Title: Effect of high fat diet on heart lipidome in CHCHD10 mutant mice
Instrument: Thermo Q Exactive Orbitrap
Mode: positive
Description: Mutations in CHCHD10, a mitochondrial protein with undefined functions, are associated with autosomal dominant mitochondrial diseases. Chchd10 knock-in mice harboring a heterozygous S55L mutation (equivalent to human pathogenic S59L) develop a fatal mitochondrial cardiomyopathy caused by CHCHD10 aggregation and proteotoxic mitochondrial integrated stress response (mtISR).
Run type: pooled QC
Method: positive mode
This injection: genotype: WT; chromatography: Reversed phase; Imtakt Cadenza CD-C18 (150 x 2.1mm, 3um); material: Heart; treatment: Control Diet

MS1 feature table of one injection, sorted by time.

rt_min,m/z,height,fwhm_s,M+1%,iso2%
23.19,678.6752,1.9e6,8,-,-
23.19,1016.7678,1.4e6,6,-,-
23.19,604.6015,1.2e6,16,-,-
23.21,788.6741,5.7e6,13,63,-
23.21,531.4070,2.6e6,91,-,-
23.21,939.7835,1.9e6,10,-,-
23.21,724.6431,1.9e6,8,50,-
23.21,938.7783,1.9e6,9,-,-
23.21,873.7516,1.2e6,10,-,-
23.21,708.6118,1.1e6,18,-,-
23.21,689.6425,7.9e5,18,-,-
23.21,913.7626,6.7e5,6,-,-
23.23,920.8229,7.6e6,28,64,-
23.23,890.7223,4.0e6,16,67,-
23.23,966.7521,2.0e6,10,77,-
23.23,878.7823,1.2e6,8,-,-
23.23,635.5420,1.0e6,27,-,-
23.23,663.6264,9.3e5,8,-,-
23.23,698.6275,8.3e5,9,-,-
23.23,934.8411,6.5e5,16,69,-
23.23,750.5582,6.3e5,38,-,-
23.23,884.7768,4.2e5,6,-,-
23.25,604.5371,8.0e6,18,27,-
23.25,868.7913,3.6e6,10,50,-
23.25,948.8547,1.7e6,20,56,-
23.25,940.7374,1.6e6,6,78,-
23.25,648.7366,1.5e6,8,33,-
23.25,941.7972,1.5e6,17,-,-
23.25,683.6002,1.3e6,12,-,-
23.25,750.6593,1.3e6,8,61,-
23.25,877.7831,1.3e6,6,-,-
23.25,782.5692,1.3e6,25,55,-
23.25,1042.7821,1.2e6,5,-,-
23.25,802.6900,1.2e6,13,62,-
23.25,383.3300,8.0e5,8,-,-
23.27,1032.8338,6.3e6,9,79,30
23.27,629.5494,6.0e6,19,-,-
23.27,864.7057,4.7e6,16,70,-
23.27,838.6905,2.5e6,10,-,-
23.27,904.7361,1.9e6,9,66,-
23.27,997.8664,1.6e6,7,64,-
23.27,724.7155,1.4e6,9,49,-
23.27,843.7108,1.3e6,6,-,-
23.27,710.6641,1.3e6,7,44,-
23.27,651.6469,1.2e6,16,-,-
23.27,636.6272,9.2e5,16,-,-
23.27,885.7873,8.6e5,9,-,-
23.27,903.7980,8.4e5,6,-,-
23.27,977.8910,8.1e5,23,-,-
23.27,657.5833,8.1e5,9,-,-
23.27,964.8880,8.0e5,6,-,-
23.27,906.8109,7.7e5,5,-,-
23.27,734.5686,7.0e5,20,-,-
23.27,313.2728,6.7e5,10,-,-
23.27,808.7010,6.3e5,5,-,-
23.27,656.5812,6.2e5,13,-,-
23.27,834.7154,6.2e5,8,67,-
23.27,653.5479,5.8e5,5,-,-
23.27,979.9077,5.5e5,9,-,-
23.27,652.5362,5.1e5,16,-,-
23.27,852.7680,4.9e5,16,-,-
23.30,942.7525,7.1e6,17,66,-
23.30,838.7472,4.9e6,11,64,-
23.30,1070.8494,4.4e6,9,70,33
23.30,822.7524,3.5e6,11,50,-
23.30,808.7370,3.0e6,9,47,22
23.30,878.7214,2.8e6,8,50,43
23.30,1018.7826,2.6e6,12,-,-
23.30,848.7678,2.2e6,9,61,-
23.30,834.7526,2.0e6,9,53,-
23.30,794.6449,1.7e6,12,-,-
23.30,908.7903,1.6e6,12,70,-
23.30,776.6741,1.6e6,10,43,-
23.30,1023.8808,1.4e6,8,85,-
23.30,549.4864,1.3e6,13,31,-
23.30,974.8713,1.2e6,17,62,-
23.30,631.5654,1.1e6,18,35,-
23.30,1100.8607,1.1e6,7,77,-
23.30,956.8021,1.1e6,9,-,-
23.30,439.3775,1.1e6,9,-,-
23.30,522.5600,9.2e5,5,-,-
23.30,680.6906,9.2e5,7,-,-
23.30,465.3929,8.9e5,7,-,-
23.30,982.8192,8.9e5,11,96,-
23.30,934.8015,8.1e5,14,58,-
23.30,784.5825,7.7e5,21,-,-
23.30,1000.8873,7.6e5,14,74,-
23.30,574.4902,7.1e5,18,-,-
23.30,826.7627,7.0e5,7,-,-
23.30,807.7258,5.9e5,5,-,-
23.30,821.7398,5.7e5,9,-,-
23.30,642.6013,5.1e5,18,-,-
23.30,972.8565,4.5e5,15,-,-
23.30,751.5600,4.4e5,11,-,-
23.32,986.8711,5.9e5,13,-,-
23.32,743.6141,5.6e5,8,-,-
23.34,1008.8336,4.0e6,11,71,-
23.34,916.7374,3.6e6,14,73,-
23.34,940.7933,2.3e6,18,-,-
23.34,807.5719,1.1e6,18,79,-
23.34,782.7214,1.1e6,9,43,-
23.34,797.7389,5.7e5,12,-,-
23.34,437.3616,5.1e5,5,-,-
23.36,837.5202,6.5e6,7,39,11
23.36,788.6155,5.6e6,9,52,-
23.36,870.6944,2.4e6,8,66,19
23.36,836.6114,2.1e6,21,39,-
23.36,1019.7860,1.9e6,13,-,-
23.36,811.6016,1.8e6,27,-,-
23.36,1059.8497,1.8e6,18,-,-
23.36,761.5864,1.7e6,27,49,-
23.36,802.7633,1.7e6,9,45,-
23.36,636.5556,1.5e6,18,45,-
23.36,856.7239,1.4e6,9,64,-
23.36,758.5673,1.4e6,24,39,-
23.36,638.5707,1.3e6,12,61,-
23.36,759.6361,1.3e6,7,-,-
23.36,750.6956,1.3e6,9,46,-
23.36,787.6030,1.2e6,21,-,-
23.36,565.5659,9.0e5,11,-,-
23.36,960.8575,8.3e5,18,-,-
23.36,614.5716,7.5e5,13,-,-
23.36,537.5351,7.2e5,12,-,-
23.36,576.5703,7.1e5,12,-,-
23.36,338.3409,6.7e5,24,-,-
23.36,769.5558,6.7e5,21,-,-
23.36,963.8747,6.6e5,16,-,-
23.36,988.8873,6.3e5,14,-,-
23.36,933.8276,6.0e5,15,-,-
23.36,613.5706,5.7e5,8,-,-
23.36,776.7485,5.4e5,7,-,-
23.36,686.5715,5.1e5,7,-,-
23.36,660.5552,4.7e5,13,-,-
23.36,640.5861,4.3e5,16,-,-
23.39,1044.7980,2.1e6,12,72,-
23.39,976.8867,1.4e6,23,-,-
23.39,1046.8538,1.1e6,9,76,-
23.39,1002.9032,8.3e5,19,76,-
23.39,828.7774,8.1e5,11,56,-
23.39,996.8341,5.1e5,5,-,-
23.39,992.8231,4.3e5,17,-,-
23.41,724.6801,2.6e6,9,60,-
23.41,698.6638,1.0e6,8,44,-
23.41,664.4553,9.7e5,23,-,-
23.41,913.7652,6.7e5,6,-,-
23.41,412.4506,6.6e5,7,-,-
23.41,1035.8477,6.3e5,15,-,-
23.43,664.7315,2.1e6,9,56,-
23.43,375.1755,1.1e6,24,-,-
23.43,808.6593,9.4e5,8,71,-
23.43,647.6320,8.7e5,8,-,-
23.43,738.7284,7.8e5,13,48,-
23.43,896.7105,7.5e5,5,62,-
23.43,989.8917,4.3e5,15,-,-
23.45,1084.8648,5.8e6,10,76,30
23.45,752.6743,3.2e6,10,47,-
23.45,942.8079,2.3e6,18,62,-
23.45,946.8400,1.9e6,17,68,-
23.45,665.6428,1.9e6,8,45,-
23.45,764.5737,1.5e6,54,-,-
23.45,967.8118,1.2e6,20,-,-
23.45,388.3412,1.1e6,43,33,-
23.45,726.6586,9.6e5,16,-,-
23.45,691.6582,8.8e5,9,55,-
23.45,1022.8517,7.7e5,5,-,-
23.45,727.6620,7.4e5,10,-,-
23.45,682.6692,5.4e5,8,-,-
23.45,708.6847,5.1e5,6,-,-
23.45,673.6483,4.9e5,8,-,-
23.45,990.9010,4.6e5,13,-,-
23.47,778.6901,3.4e6,14,58,-
23.47,952.8317,1.1e6,9,64,-
23.47,988.8291,8.9e5,8,54,-
23.47,986.8107,8.0e5,5,75,-
23.47,950.8124,7.2e5,5,69,-
23.47,1000.8312,6.0e5,6,-,-
23.47,1003.8501,5.9e5,12,-,-
23.47,748.5252,5.5e5,13,-,-
23.47,924.7990,5.2e5,9,-,-
23.47,754.6486,5.0e5,12,-,-
23.47,847.6776,4.5e5,13,-,-
23.47,937.8025,4.4e5,5,-,-
23.49,856.7376,8.8e6,8,59,24
23.49,830.7213,8.2e6,8,46,14
23.49,1020.7987,6.5e6,12,75,-
23.49,781.6478,6.3e6,8,59,19
23.49,804.7063,3.9e6,12,57,-
23.49,922.8380,3.8e6,22,62,18
23.49,1028.8616,2.1e6,8,61,-
23.49,1014.8478,1.2e6,8,91,-
23.49,949.7235,1.0e6,17,60,-
23.49,964.8297,9.8e5,6,60,-
23.49,907.7579,9.1e5,16,-,-
23.49,790.7629,8.1e5,12,-,-
23.49,1052.8620,6.0e5,14,-,-
23.49,911.7901,5.8e5,13,-,-
23.49,1078.8776,5.8e5,10,66,-
23.49,965.6972,5.7e5,5,-,-
23.49,913.8056,5.3e5,12,-,-
23.49,828.7076,4.9e5,16,-,-
